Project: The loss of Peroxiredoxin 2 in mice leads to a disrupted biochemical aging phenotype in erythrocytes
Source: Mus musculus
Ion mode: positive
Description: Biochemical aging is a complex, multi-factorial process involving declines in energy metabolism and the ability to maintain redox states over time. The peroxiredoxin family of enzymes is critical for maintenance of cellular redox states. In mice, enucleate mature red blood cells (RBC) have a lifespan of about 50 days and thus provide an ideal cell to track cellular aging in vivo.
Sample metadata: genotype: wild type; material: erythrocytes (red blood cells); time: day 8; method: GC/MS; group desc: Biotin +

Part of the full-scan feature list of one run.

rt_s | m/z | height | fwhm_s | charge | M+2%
262 | 203.1 | 3.1e5 | 1 | 1 | -
262 | 60.1 | 2.8e5 | 1 | - | -
262 | 73.0 | 4.6e7 | 1 | 1 | 10
262 | 147.1 | 3.0e7 | 1 | 1 | 9
262 | 117.0 | 2.8e7 | 1 | 1 | 3
262 | 190.1 | 4.4e6 | 1 | - | -
262 | 66.1 | 3.8e6 | 1 | - | -
262 | 133.1 | 2.1e6 | 1 | - | -
262 | 59.1 | 1.8e6 | 1 | - | -
262 | 88.1 | 1.6e6 | 1 | - | -
262 | 145.3 | 1.5e6 | 2 | - | -
262 | 192.2 | 1.4e6 | 1 | - | -
262 | 219.1 | 1.3e6 | 1 | 1 | 14
262 | 58.1 | 1.1e6 | 1 | - | -
262 | 55.1 | 9.1e5 | 1 | - | -
262 | 115.0 | 8.4e5 | 1 | - | -
262 | 71.1 | 7.5e5 | 1 | - | -
262 | 87.0 | 6.1e5 | 1 | - | -
262 | 101.1 | 5.8e5 | 1 | - | -
262 | 102.0 | 5.1e5 | 1 | - | -
262 | 144.4 | 4.3e5 | 2 | - | -
262 | 129.0 | 4.3e5 | 1 | - | -
262 | 134.1 | 4.1e5 | 1 | - | -
262 | 52.1 | 3.9e5 | 1 | - | -
262 | 103.0 | 3.8e5 | 1 | - | -
262 | 61.1 | 3.7e5 | 1 | - | -
262 | 57.1 | 3.6e5 | 1 | - | -
266 | 221.2 | 4.7e5 | 2 | - | -
268 | 192.2 | 6.2e5 | 1 | - | -
268 | 72.2 | 6.0e5 | 2 | - | -
268 | 103.1 | 5.4e5 | 1 | 1 | 14
268 | 74.1 | 4.5e5 | 1 | - | -
268 | 318.1 | 3.2e5 | 1 | - | -
268 | 225.2 | 3.5e5 | 1 | 1 | -
270 | 160.0 | 3.6e5 | 2 | 1 | 6
272 | 72.5 | 3.7e5 | 2 | - | -
277 | 72.4 | 3.5e5 | 3 | - | -
282 | 143.1 | 2.9e6 | 1 | 1 | 5
282 | 75.0 | 1.1e6 | 1 | - | -
282 | 70.1 | 6.2e5 | 1 | - | -
282 | 188.2 | 5.9e5 | 1 | 1 | -
282 | 56.1 | 4.1e5 | 1 | - | -
282 | 203.1 | 3.9e5 | 1 | 1 | 12
282 | 59.1 | 3.1e5 | 1 | - | -
284 | 119.8 | 7.0e5 | 2 | - | -
284 | 86.1 | 5.4e7 | 1 | 1 | -
284 | 73.0 | 2.2e7 | 1 | 1 | 5
284 | 198.1 | 7.4e6 | 1 | 1 | 3
284 | 77.0 | 7.2e6 | 1 | 1 | 5
284 | 58.1 | 4.5e6 | 1 | - | -
284 | 56.1 | 3.8e6 | 1 | - | -
284 | 72.1 | 3.4e6 | 1 | - | -
284 | 57.1 | 2.4e6 | 1 | - | -
284 | 70.1 | 2.2e6 | 1 | - | -
284 | 120.1 | 1.5e6 | 1 | 1 | 6
284 | 127.1 | 1.2e6 | 1 | 1 | 14
284 | 130.1 | 1.0e6 | 1 | - | -
284 | 71.2 | 9.3e5 | 1 | - | -
284 | 69.1 | 8.6e5 | 2 | - | -
284 | 83.7 | 8.5e5 | 2 | - | -
284 | 84.2 | 8.2e5 | 2 | - | -
284 | 59.1 | 7.7e5 | 1 | - | -
284 | 170.1 | 7.7e5 | 1 | 1 | 4
284 | 76.1 | 7.7e5 | 2 | - | -
284 | 255.2 | 6.2e5 | 1 | 1 | 10
284 | 55.1 | 5.4e5 | 1 | - | -
284 | 143.1 | 4.6e5 | 1 | - | -
284 | 113.1 | 3.7e5 | 2 | - | -
284 | 126.4 | 3.0e5 | 2 | - | -
284 | 54.1 | 2.9e5 | 1 | - | -
284 | 131.1 | 2.8e5 | 1 | - | -
284 | 85.0 | 6.4e6 | 1 | - | -
284 | 197.2 | 6.8e5 | 1 | - | -
284 | 63.0 | 3.2e5 | 1 | - | -
285 | 116.1 | 7.2e6 | 1 | 1 | 6
285 | 147.1 | 1.9e6 | 1 | 1 | -
285 | 190.2 | 4.7e5 | 1 | - | -
285 | 115.5 | 2.1e6 | 1 | - | -
287 | 170.1 | 5.1e5 | 1 | 1 | 9
291 | 67.1 | 7.2e5 | 1 | - | -
291 | 82.1 | 7.2e5 | 1 | - | -
291 | 81.1 | 5.6e5 | 1 | - | -
291 | 59.1 | 2.9e5 | 2 | - | -
291 | 83.1 | 2.8e5 | 1 | - | -
292 | 75.0 | 1.1e6 | 2 | - | -
292 | 55.1 | 7.9e5 | 1 | - | -
293 | 72.3 | 3.8e5 | 4 | - | -
293 | 143.1 | 2.0e6 | 1 | 1 | 6
293 | 70.1 | 3.5e5 | 1 | - | -
295 | 73.0 | 3.3e6 | 2 | 1 | -
295 | 102.1 | 2.3e6 | 1 | 1 | 6
295 | 147.1 | 1.7e6 | 1 | 1 | 8
301 | 130.1 | 5.8e5 | 1 | - | -
301 | 73.0 | 3.0e6 | 2 | - | -
301 | 188.2 | 4.9e5 | 2 | 1 | -
301 | 174.2 | 4.1e5 | 1 | 1 | -
301 | 72.1 | 3.3e5 | 2 | - | -
302 | 267.1 | 3.7e5 | 1 | - | -
305 | 158.1 | 1.2e6 | 1 | 1 | 5
305 | 116.1 | 4.8e5 | 1 | - | -
